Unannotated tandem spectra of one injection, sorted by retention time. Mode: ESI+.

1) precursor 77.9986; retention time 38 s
mz,intensity
56.9649,20
61.0107,33
63.9977,100
68.1984,6

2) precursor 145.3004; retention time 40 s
mz,intensity
62.9292,16
67.9349,7
85.9453,17
100.0755,16
103.9555,100
104.0086,40
108.9614,13
113.9637,3
121.9661,36
122.0192,45
126.9720,13
131.9618,7
140.9512,4

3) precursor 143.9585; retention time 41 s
mz,intensity
55.0545,4
62.9291,4
84.9374,4
84.9596,100
85.9453,6
97.1010,5
103.9554,25
104.0086,9
108.9613,4
121.9660,10
122.0189,8
126.9718,6

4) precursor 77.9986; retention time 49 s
mz,intensity
52.6458,7
56.9649,51
61.0108,54
62.9605,6
63.4878,6
63.9979,100
73.9736,7

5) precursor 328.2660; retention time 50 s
mz,intensity
72.9550,4
75.0260,55
98.9841,75
172.8615,8
190.8721,33
208.8825,32
218.8670,67
236.8775,32
237.1348,3
246.8621,100
264.8721,37
286.2196,4

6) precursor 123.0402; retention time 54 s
mz,intensity
56.9650,45
61.0074,89
68.9821,11
70.0125,100
77.0203,7
79.0177,37
82.0136,15
86.0255,5
86.9926,9
100.0242,4

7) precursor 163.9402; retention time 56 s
mz,intensity
56.9425,5
56.9648,4
72.9371,10
74.9527,9
82.0137,100
83.0145,3
84.9596,42
85.9630,6
86.9558,9
86.9637,4
90.9476,7
100.0242,20
100.9319,3
100.9570,4
100.9907,3
101.9644,8
105.0333,7
113.9634,3
118.9425,15
119.9748,5
121.9573,3
141.9586,3
145.0340,4
146.9968,4

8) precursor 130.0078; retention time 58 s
mz,intensity
56.9649,4
60.9867,9
69.9828,4
70.9418,17
70.9797,14
71.9402,19
71.9517,10
72.9371,9
75.0259,5
77.9986,9
78.9969,23
83.0141,8
84.0112,16
84.9596,16
87.0038,9
88.0756,4
88.9523,15
88.9902,6
97.0078,3
102.0129,6
111.0098,6
111.9684,12
112.0061,15
112.9664,19
113.9636,100
127.9793,6

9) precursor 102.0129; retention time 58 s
mz,intensity
56.9650,100
60.9578,6
61.0075,31
70.0126,41
70.9804,5
79.0178,15
84.9596,72

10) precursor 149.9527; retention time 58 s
mz,intensity
68.9822,22
73.0647,5
80.9926,4
82.0137,45
84.9596,42
86.9926,15
100.0242,8
104.0086,14
105.9630,5
110.0086,100
113.9635,4
114.9875,14
122.0191,12
128.0191,23
130.9663,4
132.0035,36
132.9979,7

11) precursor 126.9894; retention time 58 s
mz,intensity
56.9650,8
68.9821,28
80.9926,4
82.0136,43
84.9596,100
86.9926,16
100.0242,8
110.0086,34

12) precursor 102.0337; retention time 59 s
mz,intensity
56.9650,100
60.9578,6
61.0074,31
70.0125,40
70.9804,5
79.0177,14
84.9595,98

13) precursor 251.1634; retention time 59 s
mz,intensity
84.9596,17
120.0568,12
149.0229,7
158.9279,19
162.0991,5
176.9325,5
186.9225,46
190.9441,10
192.9398,28
204.9295,12
208.9543,4
210.9504,12
214.9171,100
215.9214,4
232.9256,28

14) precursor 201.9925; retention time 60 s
mz,intensity
56.9647,10
60.9865,7
72.9369,7
78.9970,31
84.9595,96
97.0075,7
97.9686,23
99.9689,16
101.9498,24
102.0127,12
113.9635,60
114.9479,8
115.0065,30
117.9795,7
130.0077,100
133.0169,11
137.9640,32
141.9355,8
141.9582,39
143.9584,10
155.9741,10
159.9457,17
160.9906,5
161.0118,93
162.9490,9
175.0813,21
179.0222,4
182.9606,8

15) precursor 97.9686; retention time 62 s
mz,intensity
56.9650,100
60.9866,7
61.0073,4
68.9934,4
70.0126,6
70.9802,4
71.9403,5
72.9371,36
77.9986,14
78.9968,7
82.9964,3
87.0039,10
90.9476,12

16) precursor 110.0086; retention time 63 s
mz,intensity
56.9650,84
61.0075,74
68.9934,4
70.0126,100
70.9804,3
72.9371,22
77.0203,5
77.9987,13
79.0178,38
87.0040,10
88.0042,3

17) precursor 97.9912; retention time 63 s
mz,intensity
56.9650,100
60.9866,6
61.0072,4
70.9803,3
71.9402,6
72.9370,35
77.9987,19
78.9969,6
79.0177,4
81.0697,3
82.9966,4
87.0040,11
90.9476,12

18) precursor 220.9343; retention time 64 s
mz,intensity
78.9970,14
84.9596,10
90.9766,38
102.0128,5
130.0079,100
131.0111,6
150.9818,9
203.0588,4
203.0756,4

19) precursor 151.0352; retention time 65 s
mz,intensity
68.9822,22
73.0647,4
82.0137,52
83.0142,5
86.9927,11
100.0242,10
104.0086,5
110.0086,100
111.0094,12
114.9874,7
122.0193,3
128.0192,28
129.0204,3
132.0035,11
132.9982,3

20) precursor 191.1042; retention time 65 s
mz,intensity
59.0494,25
82.0137,10
84.9596,43
102.0129,16
105.9630,95
110.0086,100
120.0236,6
125.9645,3
125.9862,4
128.0193,23
149.9527,36

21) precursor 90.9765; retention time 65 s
mz,intensity
54.9332,3
56.9650,100
61.0073,9
62.0237,7
70.0124,10
71.0290,9
72.0806,11
72.9369,9
82.0135,12

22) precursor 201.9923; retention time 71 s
mz,intensity
60.9866,9
78.9969,27
84.9595,9
97.0073,6
97.9686,5
99.9688,5
102.0127,13
113.9633,15
120.0235,5
130.0077,100
137.9637,11
141.9582,12
148.0181,5
150.9816,4
159.9456,6
161.0116,9

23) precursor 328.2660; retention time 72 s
mz,intensity
64.0054,5
75.0260,53
80.0553,4
98.9841,100
190.8727,13
196.0832,9
208.8832,21
218.8674,23
236.8774,23
246.8619,56
264.8725,28

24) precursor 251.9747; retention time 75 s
mz,intensity
59.0493,7
102.9973,6
105.0335,7
115.9589,10
120.0568,100
130.9917,23
149.0230,74
149.9714,6
152.0464,7
157.0075,8
163.0752,14
216.0860,9

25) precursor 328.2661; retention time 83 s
mz,intensity
75.0260,71
85.0283,7
98.9841,100
117.0729,5
130.0492,4
186.8189,4
190.9200,4
206.9948,24
208.9955,8
245.8943,7
263.9062,18
268.0245,5

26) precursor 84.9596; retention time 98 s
mz,intensity
56.9648,100
57.0336,23
67.0166,38
67.0543,37
84.9595,52

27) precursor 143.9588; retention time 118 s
mz,intensity
55.0544,4
84.9596,100
85.9455,3
97.1013,5
99.0441,4
102.0128,3
103.9555,17
104.0086,12
108.9614,3
121.9662,5
122.0190,10

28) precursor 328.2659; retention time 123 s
mz,intensity
75.0260,59
93.0360,4
98.9840,100
117.0732,4
155.1665,4
189.9096,4

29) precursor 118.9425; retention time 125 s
mz,intensity
56.9424,4
56.9648,4
58.0650,4
61.0074,3
70.0123,3
72.9370,4
75.0258,11
77.0227,3
88.0042,10
91.0541,100
102.0129,10
115.9641,18

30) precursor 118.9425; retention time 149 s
mz,intensity
56.9423,3
58.0652,4
70.0124,4
72.9369,4
75.0260,11
78.9977,3
88.0040,5
91.0540,100
92.0573,4
100.9565,5
102.0125,8
115.9636,20

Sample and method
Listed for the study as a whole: Aspergillaceae sp., Meruliaceae sp.
Instrument: Q Exactive Plus
Material: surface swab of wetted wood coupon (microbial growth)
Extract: ethanol swab extract
Method: reverse phase LC-MS/MS, Q Exactive Plus
Study: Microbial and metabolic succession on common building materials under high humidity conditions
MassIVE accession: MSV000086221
